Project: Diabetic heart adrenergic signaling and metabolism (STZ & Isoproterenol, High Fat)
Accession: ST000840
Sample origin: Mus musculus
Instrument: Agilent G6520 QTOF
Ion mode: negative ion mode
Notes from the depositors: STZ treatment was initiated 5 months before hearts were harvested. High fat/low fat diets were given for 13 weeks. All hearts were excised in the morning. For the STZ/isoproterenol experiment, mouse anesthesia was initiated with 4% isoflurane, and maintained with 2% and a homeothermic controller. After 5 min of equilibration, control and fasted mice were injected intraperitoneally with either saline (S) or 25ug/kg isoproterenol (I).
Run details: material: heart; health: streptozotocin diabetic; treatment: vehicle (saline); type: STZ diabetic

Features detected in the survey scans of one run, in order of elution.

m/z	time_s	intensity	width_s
307.889	837	2.6e3	9
291.916	837	2.5e3	9
267.952	837	2.3e3	7
229.934	837	1.4e3	12
965.595	837	1.1e3	9
283.902	837	9.8e2	7
365.847	837	8.2e2	9
243.910	838	4.4e3	10
267.955	838	2.4e3	11
251.980	838	1.7e3	10
436.883	838	1.3e3	4
364.950	838	1.2e3	8
191.978	838	1.1e3	8
447.179	838	8.3e2	9
438.878	838	8.0e2	6
225.945	839	4.1e3	11
346.977	839	2.9e3	8
189.981	839	2.7e3	9
209.971	839	2.6e3	9
511.959	839	1.9e3	5
495.985	839	1.8e3	7
474.004	839	1.7e3	7
309.022	839	1.4e3	7
458.029	839	1.4e3	7
517.965	839	1.2e3	6
211.965	839	1.1e3	9
71.011	840	4.7e3	10
205.956	840	1.5e3	9
513.957	840	8.3e2	5
134.888	841	2.3e3	19
547.955	841	1.3e3	6
360.991	842	2.9e3	7
509.999	842	1.6e3	7
323.035	842	1.3e3	8
488.017	842	8.8e2	6
394.939	843	1.7e3	8
134.891	843	1.6e3	22
393.948	843	8.6e2	6
539.989	844	1.9e3	6
524.014	844	1.4e3	7
583.952	844	9.0e2	7
561.975	845	1.6e3	7
545.995	845	1.0e3	6
836.510	845	9.3e2	56
337.052	846	2.1e3	8
221.967	846	1.3e3	12
979.613	846	1.2e3	9
223.986	847	3.3e3	12
219.970	847	3.2e3	12
575.985	847	2.2e3	7
370.001	847	2.1e3	9
591.958	847	1.7e3	7
205.993	847	1.5e3	8
613.935	847	1.4e3	8
554.002	847	1.2e3	7
597.963	847	9.9e2	7
629.917	847	8.3e2	8
203.997	848	3.8e3	12
375.007	848	3.8e3	9
281.968	848	2.5e3	13
259.923	848	2.2e3	13
560.011	848	1.2e3	7
480.886	848	1.2e3	8
239.960	849	4.3e3	12
305.930	849	2.6e3	14
265.996	849	2.0e3	13
464.911	849	1.7e3	9
225.977	849	1.2e3	5
289.958	849	1.1e3	11
448.937	849	9.6e2	9
321.904	850	2.4e3	12
297.915	850	9.7e2	11
315.890	850	8.8e2	4
361.895	850	8.1e2	15
379.865	851	9.2e2	11
868.546	853	1.1e3	9
238.854	855	1.6e3	27
116.960	855	1.3e3	8
248.968	855	1.1e3	12
60.991	856	1.7e3	53
110.895	856	1.3e3	43
247.034	856	1.2e3	26
282.244	857	9.5e2	14
296.811	857	8.9e2	31
515.270	857	8.0e2	21
276.844	858	1.6e3	42
222.880	858	1.3e3	39
441.120	859	2.2e3	95
294.812	859	2.0e3	26
443.118	859	1.2e3	46
310.784	859	1.0e3	12
358.788	860	1.1e3	34
260.873	860	8.8e2	20
325.020	860	8.1e2	12
108.898	861	2.0e3	37
160.056	861	1.0e3	8
312.786	861	8.1e2	17
292.819	862	1.2e3	29
156.907	862	1.2e3	42
278.840	863	1.2e3	60
938.975	863	9.3e2	106
180.945	863	8.5e2	19
282.090	863	8.0e2	19
282.087	864	1.1e3	11
154.910	865	4.1e3	26
540.039	865	1.4e3	12
764.494	865	8.1e2	16
428.014	866	4.4e3	10
487.086	866	2.8e3	9
525.045	866	1.8e3	9
523.059	866	1.3e3	8
310.788	866	1.1e3	12
145.055	868	8.3e2	21
419.050	870	1.4e3	35
274.041	871	8.0e2	30
138.936	873	4.7e3	112
114.975	874	8.1e2	21
503.252	875	8.4e2	14
381.079	876	1.7e3	16
582.173	877	1.0e3	14
472.239	877	8.3e2	46
253.041	877	2.0e3	11
582.179	877	1.0e3	10
180.945	878	9.2e2	48
407.268	880	1.1e3	38
292.818	880	8.4e2	27
204.906	884	3.0e3	83
247.032	887	1.3e3	9
515.267	888	1.1e3	49
145.055	888	9.2e2	79
154.929	889	3.4e3	23
461.261	891	1.1e3	25
260.873	891	1.0e3	49
222.881	893	8.7e2	26
247.035	895	1.1e3	19
289.103	895	8.1e2	10
461.255	896	1.0e3	12
399.017	897	1.7e3	10
245.078	899	3.6e3	11
345.080	899	1.0e3	35
294.810	899	9.0e2	9
489.261	900	1.2e3	51
383.046	900	9.3e2	13
116.955	901	1.3e3	14
503.260	901	8.6e2	41
196.025	902	8.7e2	6
239.026	905	4.0e3	10
276.981	905	1.4e3	11
116.958	908	1.3e3	9
693.953	908	8.4e2	86
176.038	910	8.2e2	82
282.243	911	1.2e3	154
443.120	912	9.7e2	35
513.286	914	9.2e2	14
154.937	915	3.6e3	7
333.111	915	1.3e3	9
272.048	919	1.2e3	9
333.107	919	1.2e3	15
274.044	921	1.1e3	21
472.234	921	8.3e2	17
289.106	922	4.2e3	10
154.934	922	3.1e3	6
116.957	922	1.5e3	13
327.056	922	1.2e3	5
198.947	922	1.1e3	44
249.024	922	9.2e2	10
210.916	923	9.5e2	17
938.978	924	1.0e3	192
482.997	925	1.9e3	13
467.021	925	1.5e3	11
325.018	925	1.4e3	54
409.092	925	8.2e2	11
425.064	926	1.2e3	9
444.233	926	8.0e2	5
387.107	927	4.6e3	11
256.228	927	1.4e3	121
122.963	929	1.3e3	81
345.079	929	1.3e3	33
198.944	929	8.0e2	10
515.273	930	1.2e3	32
513.283	930	1.1e3	44
503.264	930	9.1e2	23
529.271	931	8.3e2	33
513.277	934	1.1e3	13
116.953	936	1.4e3	19
517.258	936	8.4e2	9
247.034	937	2.1e3	117
134.889	938	1.3e3	59
488.261	938	8.5e2	21
272.080	942	2.4e3	28
168.037	943	4.6e3	21
328.048	943	3.6e3	30
489.264	943	1.6e3	43
78.956	943	1.3e3	18
96.966	944	2.1e3	20
461.261	944	1.4e3	39
447.264	944	9.3e2	8
244.049	944	8.1e2	10
501.251	945	8.7e2	23
248.965	945	8.4e2	65
